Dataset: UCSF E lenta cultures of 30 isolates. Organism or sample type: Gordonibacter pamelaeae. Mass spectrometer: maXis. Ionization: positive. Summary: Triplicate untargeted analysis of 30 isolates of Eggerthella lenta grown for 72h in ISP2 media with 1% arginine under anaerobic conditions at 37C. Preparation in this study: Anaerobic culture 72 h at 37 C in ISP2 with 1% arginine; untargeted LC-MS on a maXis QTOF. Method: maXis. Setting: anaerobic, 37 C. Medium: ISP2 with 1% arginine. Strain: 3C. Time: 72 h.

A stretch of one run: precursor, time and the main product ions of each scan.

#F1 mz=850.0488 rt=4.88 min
140.0691=6
149.9457=10
157.1275=6
165.9411=8
167.0753=6
167.9405=10
175.0430=6
184.9633=8
201.1240=7
209.0652=5
211.0945=6
221.9199=6
228.9088=18
236.9682=8
245.9387=17
248.9264=9
299.2558=6
311.1495=6
321.0967=7
322.9759=7
379.2641=6
403.2022=6
451.9503=7
467.1590=6
548.6378=8
563.9717=10
605.2181=7
622.9734=6
636.1821=6
668.7709=6
675.9769=11
694.0064=9
807.9036=6
807.9960=100
809.0004=33
850.0488=6

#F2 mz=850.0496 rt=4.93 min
88.0195=6
120.9932=8
123.0400=6
129.9397=6
137.9881=6
152.0740=6
157.0141=6
163.0146=5
207.9125=5
212.9196=12
227.9277=20
228.9182=7
228.9459=6
239.0900=6
245.9414=6
246.9192=10
247.9333=6
248.9141=19
255.1202=5
337.0369=6
342.6575=5
349.9572=6
363.0686=6
371.8411=5
396.8890=6
409.1131=8
431.9470=6
484.5736=6
487.1599=6
541.1973=8
655.9745=6
675.9883=22
774.8885=6
797.0315=8
808.0035=100
808.9993=33

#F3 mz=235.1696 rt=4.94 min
97.0672=4
99.9827=5
108.0797=3
109.1008=4
109.9296=3
112.0837=3
114.9708=3
122.0599=3
123.0474=3
130.8947=3
133.1050=5
134.9669=4
139.1104=3
141.0914=2
142.9599=3
149.1013=3
164.0803=4
166.9997=5
168.0053=3
171.0298=3
176.9732=7
177.1312=3
179.1082=22
180.1107=3
187.0070=5
192.8381=2
193.0853=3
193.9228=3
195.0338=4
196.0392=4
207.0384=6
208.1080=3
219.0447=3
219.9977=3
230.8765=3
235.1717=100

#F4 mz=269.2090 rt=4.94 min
81.0689=7
95.0845=11
97.0634=5
97.1021=7
109.1035=7
111.1209=8
115.0538=9
123.0824=9
124.9659=7
128.0657=5
133.0697=5
136.0642=7
138.0421=8
145.0998=7
155.1443=5
161.1351=14
162.1314=7
165.1290=5
179.1073=7
192.9238=4
193.0859=9
195.0871=6
209.0827=11
213.0627=4
213.1529=7
217.1957=7
225.2219=7
238.0105=11
245.0733=6
251.1975=7
251.9303=7
253.2166=8
254.0436=6
254.2481=9
267.1178=12
269.2085=100

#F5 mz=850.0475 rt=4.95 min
77.9699=5
129.0069=5
139.0111=10
140.8882=5
155.0387=6
175.9854=18
185.9560=5
195.1031=7
215.0191=5
223.0588=6
226.9205=8
227.9308=14
228.9093=12
242.0626=5
245.9388=6
248.9164=7
259.0306=5
270.1329=5
283.1122=7
285.0216=5
299.2616=6
299.9216=9
311.1975=7
315.0502=5
353.0385=5
407.1755=6
471.9754=6
554.1851=5
563.9847=5
578.3005=5
655.9731=7
675.9835=9
693.9875=6
808.0009=100
809.0096=26
850.0514=5

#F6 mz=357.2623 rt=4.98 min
77.0046=26
83.0490=17
84.0804=16
121.1008=18
123.0559=11
123.1185=16
129.1031=14
130.9840=11
153.0259=20
156.0180=12
165.0299=15
165.0599=19
165.0880=15
165.1681=25
171.0332=11
175.0291=11
176.1117=15
179.0650=16
187.1131=14
193.0477=12
201.0931=13
219.0124=13
227.0639=13
229.0652=12
251.0824=18
266.0149=16
269.0638=12
284.1109=13
301.1382=22
308.1179=17
320.1503=13
327.1870=14
333.1692=11
339.2953=13
340.1340=18
357.2608=100

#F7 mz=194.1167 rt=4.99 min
81.0663=15
109.0707=20
126.9703=10
131.0342=19
134.9704=15
135.0430=5
135.0797=16
136.0482=11
137.0575=14
137.0936=19
138.0526=10
149.0669=16
151.9387=10
153.0063=15
156.0317=12
163.1100=15
165.1438=6
167.0651=12
171.0702=27
175.0865=13
194.1197=100

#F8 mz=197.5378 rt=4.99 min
75.0261=34
76.0271=51
91.0571=39
96.9951=49
98.0598=53
98.9753=43
109.0996=61
114.0919=56
114.9529=73
118.9238=50
121.1056=95
125.0196=41
125.0710=35
130.9772=26
153.9785=35
154.0721=84
165.0501=33
178.9134=50
179.1078=40
183.0280=30
186.0328=100
188.9724=43
192.0036=46
192.9985=14
195.0255=45

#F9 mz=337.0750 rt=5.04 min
83.0160=7
83.0853=7
97.0662=5
98.9731=5
116.0031=6
119.0844=5
123.1176=5
125.0215=5
126.0226=5
150.8938=4
165.0532=6
179.0284=5
186.0249=9
189.1588=5
193.0469=5
195.0879=5
202.0842=8
209.0753=4
211.1253=5
211.1412=7
212.8276=5
217.1095=4
229.0767=6
238.1051=5
240.0435=5
248.9476=7
250.0504=7
271.0593=4
291.1973=7
299.0712=9
315.0977=4
320.2263=5
332.0347=5
335.1571=7
335.2169=8
337.0746=100

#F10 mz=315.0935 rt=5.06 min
191.0020=40
191.9992=7
193.0050=5
194.9962=4
207.0333=72
208.0347=8
209.0118=30
223.0645=83
224.0643=21
225.0435=100
226.0445=18
227.0234=12
248.9879=8
265.0189=9
281.0539=14
283.0296=6
299.0621=20
300.0614=5
301.0570=5

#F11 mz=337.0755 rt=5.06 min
83.0494=4
101.9344=5
123.0358=5
137.0541=10
139.0032=4
140.0498=5
140.9845=3
153.0183=4
163.0773=5
173.0802=6
178.9003=6
191.0045=5
194.9938=3
203.1086=7
204.0779=3
210.0165=3
223.0344=5
247.0924=5
251.0883=6
252.0885=3
264.1460=5
267.0902=5
279.1129=4
290.2503=3
294.2358=5
305.2129=3
331.2267=5
335.1447=6
335.1717=4
335.2183=9
337.0776=100

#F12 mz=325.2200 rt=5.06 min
95.0724=12
116.0521=11
123.0792=11
130.9883=14
136.0501=14
137.0555=13
145.0508=14
149.0960=13
151.0677=11
152.0574=11
156.8840=12
166.1757=14
168.9839=12
180.9895=16
183.0821=21
187.0241=11
188.9747=13
191.0754=16
193.1058=16
195.0815=44
205.1085=11
208.0545=11
209.1635=14
211.0584=12
216.0906=13
218.0398=15
218.8134=12
241.1404=14
265.0258=13
269.1817=15
281.0839=18
283.0806=19
283.1084=14
289.1799=11
323.1833=12
325.2159=100

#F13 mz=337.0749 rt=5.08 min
95.0774=16
123.0770=13
137.1314=9
139.0060=20
149.0694=11
165.0876=13
167.0669=14
171.0380=12
175.0747=11
187.0886=18
191.0589=16
192.0676=16
210.0143=14
211.9935=11
212.0888=10
213.0199=13
215.1287=14
217.1136=16
221.0900=10
230.0433=10
244.2261=16
249.1715=10
253.0532=13
255.0091=12
256.9286=10
265.1112=13
273.1814=17
281.1884=19
285.0298=21
291.0887=14
293.1459=12
299.0582=27
315.0458=10
335.1984=13
335.2151=19
337.0748=100

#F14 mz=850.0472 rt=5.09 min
139.0105=11
167.0056=5
199.0914=6
206.1301=6
225.0330=5
225.9644=5
226.9139=7
234.9660=5
236.9608=5
237.1153=5
243.1162=5
248.9202=7
253.0779=5
256.9722=7
265.0537=5
279.9824=5
299.9228=7
319.9377=9
369.1983=5
414.0099=5
471.1471=5
507.2744=8
530.0148=5
543.9637=5
563.9706=14
611.3258=6
655.9711=9
693.9650=5
807.9996=100
808.9863=9
845.5234=11
846.4148=6
846.5282=72
847.5257=21
848.5406=5
850.0569=18

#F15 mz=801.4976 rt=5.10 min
97.0629=6
123.0802=6
149.1035=3
151.0134=5
153.0918=4
157.0089=3
179.0010=4
188.0857=3
190.1343=3
192.0161=3
199.0954=3
200.9861=3
229.0148=4
255.0832=3
255.1305=5
291.0195=4
299.1530=4
302.3174=4
348.1491=4
397.1914=3
413.1763=3
418.2009=3
419.2263=4
429.1192=3
487.2081=3
515.2595=3
521.1454=3
523.3036=3
567.2917=3
581.0339=3
609.2557=3
643.1771=3
675.4101=3
695.8434=3
749.1520=3
801.5002=100

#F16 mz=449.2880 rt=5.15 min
99.0418=5
103.0521=5
125.0977=4
136.0647=7
161.1064=6
166.1046=4
169.0930=4
172.9987=5
185.1249=5
211.0902=4
216.1078=4
218.0701=4
222.9736=12
224.9703=4
224.9953=4
235.0783=4
237.0753=6
237.1007=4
258.9936=6
261.1628=4
277.0027=6
290.0278=4
294.9452=4
311.1530=6
342.1570=4
343.1656=4
366.1445=4
373.2100=7
383.1588=8
401.2727=6
409.1880=4
419.1767=35
420.1879=6
437.1861=6
442.1997=4
449.2895=100

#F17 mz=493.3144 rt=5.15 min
121.1006=7
124.0420=6
124.0860=7
125.0948=7
127.0368=9
128.1038=6
140.0751=7
156.9821=7
157.0172=7
165.0914=6
176.8843=6
191.1441=6
195.1014=7
205.0499=6
211.0941=9
222.9739=11
243.1668=7
260.2091=6
266.1777=8
267.1203=7
271.1250=11
300.9553=8
308.1544=7
365.1467=9
371.1771=7
372.0951=6
375.2144=7
417.9750=6
439.1649=25
440.1489=8
440.1718=8
442.1975=10
446.0248=8
451.3196=6
455.0390=7
493.3136=100

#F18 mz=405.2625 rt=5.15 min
101.0605=9
109.0655=11
113.0581=9
115.0744=10
123.0775=8
136.0736=9
141.0952=15
151.1106=11
157.0140=10
165.0311=8
183.0149=14
187.0787=11
194.0823=8
195.1002=12
197.0791=11
203.1040=9
213.0480=9
217.1172=8
219.1467=14
234.1345=7
253.0811=14
253.9927=11
258.9979=9
261.1667=8
274.0222=9
289.0512=11
300.1235=8
303.1605=7
313.1249=10
318.1841=8
322.0651=10
325.2369=8
347.2127=8
401.1640=9
403.1985=21
405.2614=100

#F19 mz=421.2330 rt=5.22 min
84.9966=2
86.0968=2
99.0442=3
109.0990=2
121.0610=2
135.0484=2
137.0558=2
156.1049=3
160.0376=2
165.0530=3
167.0267=3
177.0074=2
177.0385=2
181.0845=4
188.0270=2
191.0987=2
192.1051=3
193.0822=5
198.0490=3
208.0727=3
237.1576=2
241.1110=3
257.1117=2
260.9594=3
263.1356=2
290.0273=2
293.1357=2
321.1465=22
323.1549=2
325.2032=2
341.1081=2
349.0036=2
379.9929=2
419.1844=16
419.2778=3
421.2325=100

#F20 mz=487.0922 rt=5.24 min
83.0819=5
85.0310=4
85.1003=5
97.0684=4
97.0987=4
104.0397=5
120.0823=6
120.9969=6
123.9880=5
138.0443=4
139.0065=6
150.0644=4
161.9953=4
172.1076=5
184.0967=5
192.1045=7
193.1230=4
197.0191=4
205.0458=5
210.8912=4
223.9719=5
229.1205=5
237.0541=4
240.9864=10
251.1311=4
255.1489=5
267.0857=7
271.1133=6
297.1392=4
323.1178=5
334.2881=4
357.1603=5
371.1594=4
385.1719=5
485.1129=10
487.0965=100

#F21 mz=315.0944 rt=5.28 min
191.0010=36
207.0329=44
208.0312=11
209.0128=13
210.0102=7
223.0643=100
224.0676=16
225.0438=58
226.0459=9
227.0411=10
248.9861=4
265.0254=8
267.0036=4
281.0507=16
299.0629=14
300.0626=8
301.0634=8
313.1607=6

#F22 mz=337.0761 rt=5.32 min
80.0502=16
85.0651=14
97.0643=13
110.1083=13
111.0769=14
123.0389=15
124.0440=15
135.0788=11
136.0550=14
139.0026=13
141.0671=10
166.0650=19
167.0675=15
181.0851=13
191.0691=12
198.0486=17
206.0998=12
209.0794=31
209.1129=16
212.1361=10
215.0604=11
221.0540=12
222.1151=11
223.0237=10
255.1335=11
259.0494=14
266.0237=17
281.0540=10
285.1710=10
297.0309=18
319.1411=13
331.1064=15
335.1288=41
335.1860=21
335.2268=40
337.0741=100

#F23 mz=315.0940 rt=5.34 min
91.0531=8
149.0280=5
149.0607=4
180.9781=4
189.0249=4
191.0010=28
207.0332=31
208.0363=5
209.0125=14
211.0079=7
223.0646=100
224.0643=20
225.0425=61
226.0446=11
227.0248=11
248.9917=4
281.0517=12
283.0377=8
297.0826=4
299.0627=25
300.0696=6
301.0541=6
313.1603=6

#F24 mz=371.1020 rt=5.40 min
91.0574=7
133.0109=4
147.0670=4
149.0465=10
151.0282=7
167.0582=4
178.9656=11
179.0018=7
192.9799=8
206.9926=7
207.0356=8
222.9355=7
223.9375=4
224.0390=8
225.0037=5
248.9918=9
249.9886=7
250.9685=13
265.0215=10
266.9996=35
268.0021=9
268.9803=25
269.9823=4
270.9758=7
278.9752=5
281.0516=17
283.0322=10
285.0117=72
286.0123=18
287.0081=11
299.0599=12
300.0640=7
303.0202=5
355.0721=100
356.0732=22
357.0676=20

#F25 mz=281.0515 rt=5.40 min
98.9836=8
121.0291=9
123.0806=8
134.9863=8
138.0148=7
147.0617=7
149.0229=48
150.0264=24
162.9684=8
164.9521=8
180.9625=7
182.9585=7
190.9655=7
191.0003=50
192.9809=19
194.9967=7
205.0184=27
206.0157=9
207.0348=14
208.0368=7
209.0125=24
211.0004=7
223.0254=9
225.0431=17
228.9983=10
238.9714=8
248.9860=54
249.9899=14
250.9806=14
265.0195=71
266.0194=12
267.0020=100
267.9988=24
268.0290=7
268.9919=8
281.0517=99

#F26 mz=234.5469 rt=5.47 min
75.0258=7
98.9771=4
114.9545=7
133.0142=5
148.9960=7
149.0481=6
181.1331=4
188.9757=4
205.0034=4
206.9886=5
214.0360=22
215.0218=7
223.0390=100
224.0352=36
224.9995=8
225.0382=8
232.0477=8

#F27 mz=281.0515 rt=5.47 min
98.0194=20
110.0736=21
120.0824=17
126.0544=19
135.0268=17
141.1188=15
143.1042=14
148.0739=19
149.0240=43
170.0840=17
173.1523=18
177.0364=17
177.1625=17
181.0197=14
191.0058=20
191.1117=15
209.0226=28
209.0767=21
215.0340=22
215.1482=14
221.0103=15
225.0432=50
229.0921=16
243.1362=14
247.2497=20
248.9886=89
249.9892=25
253.1066=19
261.2201=15
262.0566=18
263.1613=15
265.0197=94
267.0020=39
267.9990=23
279.1176=14
281.0547=100

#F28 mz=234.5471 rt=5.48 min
149.0469=6
223.0385=100
224.0360=43
224.9946=5
225.0298=7
232.0435=18
233.0423=5

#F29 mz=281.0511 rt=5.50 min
79.0523=17
85.0308=24
97.0652=19
107.0837=23
109.1035=20
121.1026=23
125.1340=21
129.0693=16
129.0938=17
132.9622=15
139.0089=16
139.1082=13
149.0258=20
153.0234=21
163.0730=13
163.9661=18
165.0932=17
172.0325=15
190.9971=16
205.1596=14
210.0126=17
221.0058=21
225.1101=33
239.0892=25
247.2424=25
248.9877=100
249.1124=14
249.9957=21
250.9825=22
265.0203=26
265.0446=15
266.9999=40
267.9990=65
268.9632=20
279.1195=20
281.0523=60

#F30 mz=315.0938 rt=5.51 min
134.0509=4
179.0665=6
180.9825=5
181.0842=5
181.1607=6
181.9991=5
183.0617=7
189.0219=5
190.9990=24
192.0044=6
193.0008=10
207.0311=50
208.0362=12
209.0131=22
210.0138=8
219.1739=4
223.0349=11
223.0656=88
224.0646=16
225.0413=100
226.0201=6
226.0471=23
227.0385=19
265.0172=8
281.0502=17
282.0515=6
283.0283=9
284.1867=6
286.1239=4
297.0933=5
299.0614=35
301.0677=6
313.1673=5

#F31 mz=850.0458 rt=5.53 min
139.1100=6
167.9398=5
171.0352=6
183.0627=10
197.0762=7
199.0286=9
212.9083=12
220.8893=5
228.9068=7
236.9609=13
259.0082=5
268.9720=5
289.2166=6
294.8080=7
297.2241=5
299.2509=12
299.9251=6
300.2610=5
309.9234=8
333.0272=6
335.9499=5
338.9246=5
339.1868=7
376.9533=6
432.9265=6
440.1629=5
448.0732=5
477.2239=6
545.2408=5
552.2181=5
563.9683=5
603.2488=6
619.8778=5
801.2267=5
808.0013=100
808.9973=15

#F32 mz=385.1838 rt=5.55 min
133.0131=9
137.0604=5
149.0475=12
151.0231=7
162.9694=5
164.9864=8
167.0541=5
189.0223=4
191.0006=59
207.0322=61
209.0136=18
223.0645=42
225.0432=100
227.0264=4
248.9866=8
267.0030=7
281.0544=15
283.0341=7
299.0636=18

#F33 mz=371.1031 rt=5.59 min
111.0435=16
113.0579=11
120.1099=12
123.0433=15
133.0630=12
137.0978=11
179.0698=23
179.1078=12
180.0015=15
181.0848=16
196.0734=30
199.1408=11
205.0379=14
205.0937=12
207.0356=32
216.1196=11
222.9345=12
224.0505=14
232.0431=13
238.1166=11
240.0962=13
248.9853=13
249.9938=17
255.1214=15
264.0750=12
267.0017=33
281.0554=12
285.0116=81
286.0146=16
303.0190=15
327.0842=11
355.0255=13
355.0708=100
357.0648=26
359.7981=11
369.1909=21

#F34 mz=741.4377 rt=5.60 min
95.0442=2
111.0773=2
119.0846=2
139.1154=2
157.0119=3
170.0539=4
182.0067=2
197.0795=3
204.1529=2
207.1037=2
212.9814=2
255.1253=2
258.1146=2
267.0756=3
271.1170=2
281.1292=4
302.1679=2
307.9116=2
314.1865=2
318.0293=2
319.1913=2
351.1772=2
373.1307=2
378.9636=2
393.2055=2
415.1721=2
421.2209=2
447.0569=2
497.0826=2
611.7484=2
615.1552=2
664.0281=3
737.4914=3
737.5292=3
739.3557=3
741.4405=100

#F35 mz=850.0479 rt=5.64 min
97.0639=6
120.9986=7
125.9886=6
134.9897=7
161.9461=8
163.0933=8
175.9872=7
203.9739=6
225.9308=10
226.9160=7
228.9103=25
232.9321=7
239.1377=9
245.9368=11
253.1136=7
255.1198=13
256.9661=9
257.0649=7
267.1384=7
294.0596=9
299.2561=22
320.0726=7
321.1197=8
329.1459=7
385.1944=7
450.4934=8
457.8799=8
459.2196=8
484.2720=7
655.7600=8
675.9783=19
773.9487=6
807.9991=100
808.9584=7
809.0117=19
850.0551=21

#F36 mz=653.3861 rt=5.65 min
123.0435=3
123.0796=3
128.0792=4
137.0562=3
139.0388=3
150.0398=3
155.0293=3
176.0560=4
183.0612=6
193.0851=3
196.0665=4
197.0788=5
208.0490=3
223.0917=4
243.1128=3
255.1156=3
261.1269=3
265.1047=3
271.1099=3
272.1233=3
293.1713=4
315.1395=3
321.1369=3
333.9946=3
345.1627=3
347.0260=3
347.2606=3
355.2175=5
356.0670=3
383.1747=4
387.1890=3
395.2098=3
575.9165=3
580.3561=3
650.4404=11
653.3866=100

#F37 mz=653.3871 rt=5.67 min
97.0651=5
123.0413=11
123.0837=4
133.1013=5
139.0374=5
156.0073=5
157.0187=5
177.0901=4
181.0869=11
193.0834=7
197.0826=6
207.0741=6
207.1078=5
211.1016=6
221.1181=5
222.1241=5
228.1307=5
229.9208=5
239.0710=5
249.0465=5
249.1387=7
263.0848=5
267.1418=5
279.1276=5
292.0618=9
311.1423=5
333.0150=5
402.2080=5
403.1904=5
415.1960=6
441.4694=8
561.2858=5
650.4666=6
651.3420=6
651.3889=5
653.3904=100

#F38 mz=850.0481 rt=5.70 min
123.1191=5
139.0055=10
139.0714=7
166.0294=5
170.0571=5
175.9921=8
181.0871=6
185.0091=6
190.0627=5
195.1400=7
211.0894=6
227.9280=7
228.9156=6
231.9186=5
234.0456=6
234.9622=10
245.9379=10
249.0714=7
271.1096=5
299.2623=11
317.9599=6
320.9154=8
351.9587=7
357.1609=10
383.9279=5
399.2079=8
400.1673=7
416.9205=5
459.2014=7
563.9683=9
568.2884=6
655.9798=9
675.9788=16
808.0002=100
809.0005=30
850.0489=9

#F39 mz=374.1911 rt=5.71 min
121.0646=10
129.0627=6
133.0660=12
142.0738=7
146.0707=6
146.1158=8
157.0130=8
167.9694=7
179.0547=10
184.0681=6
195.0836=7
223.0387=7
229.1042=9
251.0932=7
253.0952=7
265.2133=6
269.0023=15
271.1118=7
285.0313=7
287.0059=10
302.0492=7
304.0124=6
326.1269=7
328.6543=8
335.6604=9
340.1541=7
342.1652=9
342.6701=12
350.6606=6
357.0551=6
359.1917=8
365.1860=6
365.6876=18
366.1898=10
372.2337=7
374.1909=100

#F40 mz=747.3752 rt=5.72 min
113.0585=3
121.0636=3
123.0429=3
123.0829=4
137.0634=3
159.0434=2
162.1046=4
165.0908=3
168.0662=2
195.0839=5
211.0646=2
212.0820=3
215.1453=3
236.0848=2
305.1271=2
309.1816=2
345.1487=4
353.1564=2
355.1847=2
390.8502=3
404.2020=3
405.0991=3
481.2550=3
488.2515=3
489.2900=4
503.2598=6
518.2817=3
535.2866=3
536.3115=4
568.2930=3
569.3072=2
571.2242=2
573.3258=3
620.7495=2
743.4619=2
747.3760=100
